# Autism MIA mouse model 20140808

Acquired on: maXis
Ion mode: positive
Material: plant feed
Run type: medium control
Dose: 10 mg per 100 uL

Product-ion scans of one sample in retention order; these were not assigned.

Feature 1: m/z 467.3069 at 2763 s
LARGE (over 25%): 467.3065; 433.3792; 315.2898; 265.9626; 465.7659; 362.4026; 297.1550; 449.2012; 408.2570; 462.2400; 449.3023; 465.3675; 448.3795; 137.9929; 279.1385 | SMALL (up to 25%): 427.2524; 424.7814; 431.9643

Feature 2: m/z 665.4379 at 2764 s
LARGE (over 25%): 663.4944; 665.4397; 283.1236; 663.4391; 507.2843; 319.2114; 351.2058; 213.1648; 616.8269; 661.4545; 645.7291; 130.0591; 385.2538; 462.3255; 557.3064; 532.3501; 195.0934; 317.2033; 146.1159; 242.1422; 358.2100; 298.0540

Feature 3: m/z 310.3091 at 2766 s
LARGE (over 25%): 310.3134; 128.1064; 255.8110; 226.9442; 240.2297; 308.1188; 156.1391; 277.0319; 162.9925; 224.1126 | SMALL (up to 25%): 266.8906; 90.0993; 267.0173; 255.2864

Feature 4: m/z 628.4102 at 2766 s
LARGE (over 25%): 325.2122; 347.2481; 310.1996; 628.4079; 318.9585; 210.0484; 279.2643; 624.6154; 177.1199; 625.3940; 447.3432; 559.4484; 626.3796; 240.9053; 319.2274; 373.1963; 593.2849; 173.1533; 204.0983; 347.2889; 313.2752; 573.4171

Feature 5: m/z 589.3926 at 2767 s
LARGE (over 25%): 587.4106; 587.5460; 587.4933; 521.3951; 519.3671; 530.4234; 586.4453; 512.3730; 522.2193; 585.3857; 411.3524; 555.8507; 232.1361; 330.9365; 549.4684; 203.1815; 455.2782; 357.1505; 198.0517; 545.4523; 586.9067; 487.1846

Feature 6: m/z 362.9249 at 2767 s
LARGE (over 25%): 158.9657; 360.3308; 361.3371; 361.2310; 123.0982; 226.9550 | SMALL (up to 25%): 105.0698; 106.0823; 122.0923; 361.2210; 361.3052; 103.0551; 155.0675; 137.1320; 235.1156; 358.6561; 227.9523; 277.0124; 268.2965; 299.0401; 293.0685; 361.1691

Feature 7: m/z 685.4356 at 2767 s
LARGE (over 25%): 685.4303; 683.4628; 273.1890; 683.4465; 129.0900; 658.7729 | SMALL (up to 25%): 109.0996; 383.2925; 233.1739; 616.3672; 671.4269; 369.2689; 620.4240; 660.1008; 643.2949; 409.2521; 414.3476; 513.0117; 553.3456; 676.9630; 129.9932; 333.2058

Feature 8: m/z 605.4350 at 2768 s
LARGE (over 25%): 605.4326; 603.4072; 467.3014; 541.3605; 562.3616; 190.1139; 469.2245; 602.3552; 326.3039; 538.4060; 590.4178 | SMALL (up to 25%): 327.2063; 208.0960; 235.1614; 528.3648; 560.3434; 602.4774; 260.2458; 360.3380; 591.4026; 603.5321; 226.9517

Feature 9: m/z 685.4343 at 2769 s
LARGE (over 25%): 643.3704; 644.3962; 683.4399; 376.8984; 655.6728; 447.3018; 683.6239; 189.1115; 115.0793; 615.2765; 300.2348; 407.2447; 468.3060; 404.2080; 613.2062; 166.1259; 326.1351; 349.1971; 305.0928; 655.8765; 280.9890; 576.3793

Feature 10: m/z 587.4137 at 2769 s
LARGE (over 25%): 511.3744; 584.3810; 587.4144; 584.8820; 512.3817; 585.4484; 585.3916; 312.9173; 145.1006; 513.3879; 390.9350; 531.3957; 295.2209; 424.3669; 462.2953; 529.3788; 529.4260; 331.2337; 530.3875; 257.1491; 510.3722; 512.4667

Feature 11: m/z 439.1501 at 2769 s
LARGE (over 25%): 371.1654; 304.9782; 439.1478; 288.8447; 371.2102; 389.1635; 397.2524; 436.4151; 373.1557; 249.0459; 361.3732; 437.3419; 372.1618; 422.2758; 293.1127; 369.1580 | SMALL (up to 25%): 368.2033; 146.0846; 437.2422; 437.2840; 390.8524; 206.1439

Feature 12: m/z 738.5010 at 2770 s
LARGE (over 25%): 738.4972; 601.5239; 735.4875; 695.4543; 164.0100; 735.5122; 597.4813; 597.5118; 620.7299; 671.4473; 721.9899; 124.9988; 400.0081; 724.4504 | SMALL (up to 25%): 602.5370; 566.8886; 91.0572; 209.9852; 467.3078; 683.4208; 735.5224; 123.1202
